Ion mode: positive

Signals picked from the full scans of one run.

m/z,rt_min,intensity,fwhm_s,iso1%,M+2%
236.073,9.12,2.9e3,3,-,-
781.552,9.13,9.0e3,33,-,-
759.571,9.14,1.8e4,21,33,-
405.262,9.17,8.1e3,8,-,-
236.070,9.23,3.0e3,7,-,-
229.142,9.31,6.4e3,9,-,-
236.070,9.36,3.1e3,6,-,-
236.073,9.40,3.1e3,5,-,-
429.372,9.46,3.6e3,3,27,-
284.298,9.50,1.4e4,2,-,-
310.312,9.50,5.6e3,2,-,-
366.374,9.50,4.1e3,2,-,-
330.080,9.50,2.6e3,3,-,-
236.070,9.51,4.5e3,12,-,-
229.142,9.53,7.7e3,6,-,-
236.073,9.56,3.6e3,3,-,-
553.628,9.56,2.8e3,2,-,-
569.367,9.57,4.1e3,4,-,-
429.372,9.76,5.4e3,5,-,-
247.167,9.79,3.0e3,26,-,-
236.070,9.79,4.1e3,9,-,-
664.465,9.82,3.0e3,9,-,-
217.107,9.85,1.0e4,3,-,-
229.139,9.86,8.0e3,9,-,-
220.023,9.87,5.5e3,23,-,-
236.070,9.89,3.9e3,7,-,-
229.142,9.89,8.0e3,4,-,-
416.363,9.89,5.0e3,4,26,-
190.107,9.91,2.6e3,25,-,-
738.548,9.92,2.7e3,5,39,16
664.458,9.93,2.7e3,8,-,-
245.099,9.98,2.8e3,77,-,-
152.118,9.99,2.8e3,77,-,-
209.204,10.00,1.8e4,2,-,-
332.336,10.00,1.2e4,3,-,-
338.345,10.00,1.1e4,2,-,-
280.100,10.00,8.3e3,1,-,-
310.313,10.00,7.7e3,2,-,-
393.213,10.00,6.3e3,2,-,-
316.933,10.00,5.9e3,3,-,-
141.000,10.00,5.5e3,1,-,-
167.995,10.00,5.3e3,2,-,-
346.257,10.00,4.0e3,2,-,-
318.931,10.00,3.1e3,2,-,-
382.315,10.00,2.6e3,2,-,-
229.139,10.01,9.2e3,8,-,-
136.021,10.01,4.2e3,168,-,-
218.151,10.01,2.8e3,27,-,-
234.040,10.02,1.8e4,165,-,-
217.104,10.02,1.2e4,69,-,-
532.385,10.03,9.1e3,32,32,-
166.106,10.03,6.8e3,36,-,-
248.055,10.03,4.0e3,26,-,-
338.339,10.03,2.8e3,54,-,-
138.102,10.03,7.0e3,141,-,-
220.023,10.03,6.0e3,34,-,-
137.107,10.03,3.9e3,138,-,-
664.462,10.03,3.2e3,19,-,-
577.413,10.03,2.6e3,57,-,-
123.091,10.04,1.1e4,139,-,-
428.335,10.05,2.7e3,48,-,-
641.512,10.06,2.9e3,7,39,-
194.153,10.08,9.1e3,59,-,-
236.073,10.08,4.8e3,3,-,-
226.948,10.08,7.2e3,3,-,-
229.142,10.09,8.2e3,4,-,-
97.076,10.10,4.9e3,115,-,-
722.552,10.10,4.3e3,5,41,10
162.102,10.10,3.8e3,146,-,-
125.084,10.11,1.9e4,146,-,-
109.076,10.12,5.3e3,148,-,-
230.141,10.15,3.0e3,30,-,-
518.493,10.16,1.2e4,4,36,9
532.467,10.16,9.4e3,1,33,-
492.474,10.17,7.6e3,4,32,-
229.142,10.20,8.3e3,4,-,-
445.365,10.21,5.8e3,4,-,-
110.071,10.21,5.4e3,147,-,-
236.070,10.21,5.0e3,18,-,-
532.382,10.22,8.8e3,8,-,-
229.139,10.25,8.7e3,10,-,-
664.468,10.25,3.1e3,3,-,-
226.952,10.26,9.2e3,11,-,-
111.091,10.26,8.9e3,136,9,-
164.118,10.26,3.1e3,95,-,-
362.921,10.28,2.7e3,5,-,-
218.151,10.28,2.7e3,12,-,-
226.948,10.28,8.7e3,6,4,-
185.114,10.34,6.4e3,87,-,-
218.151,10.40,2.9e3,5,-,-
147.931,10.42,3.6e3,46,-,-
229.139,10.44,7.8e3,4,-,-
247.167,10.45,4.0e3,36,-,-
103.954,10.49,1.7e4,11,2,-
167.153,10.49,2.6e3,2,-,-
312.154,10.49,2.6e3,4,25,-
216.919,10.50,1.8e4,1,-,-
141.002,10.50,6.5e3,1,-,-
310.313,10.50,5.9e3,2,-,-
280.099,10.50,5.6e3,2,-,-
167.996,10.50,4.8e3,1,-,-
382.317,10.50,3.9e3,2,-,-
102.127,10.51,1.6e4,14,6,-
150.102,10.51,5.2e3,145,-,-
274.273,10.51,2.7e3,7,23,-
794.565,10.52,4.1e3,3,41,-
663.497,10.56,3.6e3,5,-,-
437.193,10.57,7.3e3,5,32,-
149.931,10.58,3.7e3,2,-,-
588.531,10.58,3.2e3,4,41,-
361.235,10.58,1.4e4,3,-,-
359.240,10.58,1.0e4,3,-,-
121.965,10.58,9.8e3,1,-,-
166.106,10.58,7.8e3,16,-,-
229.139,10.58,7.5e3,2,-,-
713.444,10.58,7.2e3,3,-,-
100.112,10.58,5.7e3,16,-,-
301.075,10.58,5.3e3,4,-,-
218.151,10.58,4.9e3,4,-,-
123.963,10.58,4.6e3,2,-,-
441.296,10.58,4.5e3,3,-,-
106.059,10.59,1.7e4,1,-,-
165.112,10.59,1.5e4,3,-,-
148.086,10.59,8.0e3,3,-,-
254.138,10.59,4.8e3,3,-,-
447.905,10.59,3.4e3,3,-,-
177.112,10.59,3.1e3,73,-,-
204.124,10.59,3.1e3,3,-,-
523.855,10.59,1.3e4,2,-,-
576.409,10.59,1.1e4,2,-,-
880.580,10.59,1.0e4,1,-,-
620.436,10.59,9.4e3,2,-,-
884.596,10.59,9.4e3,1,-,-
532.385,10.59,9.0e3,4,-,-
524.274,10.59,8.8e3,1,-,-
163.098,10.59,7.1e3,8,-,-
664.464,10.59,6.3e3,2,-,-
189.113,10.59,5.5e3,19,-,-
213.112,10.59,3.6e3,4,-,-
721.475,10.60,1.7e4,1,-,-
856.574,10.60,1.3e4,2,-,-
393.210,10.60,1.2e4,1,-,-
910.507,10.60,1.1e4,1,-,-
709.580,10.60,1.1e4,1,-,-
723.495,10.60,7.7e3,2,-,-
771.499,10.60,5.4e3,2,-,-
306.892,10.60,5.4e3,5,-,-
778.550,10.60,2.0e4,2,-,-
198.939,10.60,1.8e4,1,-,-
703.846,10.60,1.8e4,1,-,-
797.622,10.60,1.6e4,2,-,-
860.613,10.60,1.5e4,2,39,-
750.046,10.60,1.3e4,2,67,-
786.887,10.60,1.2e4,1,-,-
792.061,10.60,1.2e4,1,-,-
309.088,10.60,1.1e4,2,-,-
778.043,10.60,9.0e3,1,-,-
328.897,10.60,8.6e3,1,-,-
868.527,10.60,8.4e3,2,-,-
416.780,10.60,8.1e3,2,-,-
240.965,10.60,6.5e3,2,-,-
784.066,10.60,5.7e3,1,-,-
738.526,10.60,5.2e3,2,-,-
800.520,10.60,4.2e3,1,-,-
463.740,10.61,2.1e4,2,53,-
391.774,10.61,2.0e4,2,57,-
689.558,10.61,2.0e4,2,46,-
771.613,10.61,2.0e4,2,-,-
385.280,10.61,1.8e4,2,-,-
721.582,10.61,1.6e4,2,-,-
390.768,10.61,1.6e4,2,-,-
381.741,10.61,1.6e4,2,55,-
386.759,10.61,1.5e4,2,-,-
380.268,10.61,1.4e4,2,35,-
404.785,10.61,1.4e4,2,-,-
362.257,10.61,1.4e4,1,-,-
476.313,10.61,1.3e4,2,-,-
777.551,10.61,1.3e4,1,-,-
426.319,10.61,1.3e4,2,44,-
400.764,10.61,1.2e4,2,-,-
364.256,10.61,1.2e4,2,-,-
764.058,10.61,1.2e4,1,64,-
257.939,10.61,1.2e4,2,-,-
321.211,10.61,1.1e4,2,-,-
594.485,10.61,1.0e4,2,-,-
414.291,10.61,1.0e4,2,-,-
331.843,10.61,9.7e3,10,-,-
395.758,10.61,9.7e3,2,43,-
423.771,10.61,9.4e3,2,-,-
405.785,10.61,9.2e3,2,-,-
490.812,10.61,9.1e3,3,-,-
383.788,10.61,8.5e3,2,77,-
716.516,10.61,8.5e3,2,-,-
461.802,10.61,8.1e3,1,-,-
216.950,10.61,7.6e3,1,-,-
372.748,10.61,7.6e3,2,-,-
476.746,10.61,7.4e3,2,-,-
839.631,10.61,7.3e3,2,-,-
800.651,10.61,6.6e3,1,-,-
199.951,10.61,6.4e3,2,-,-
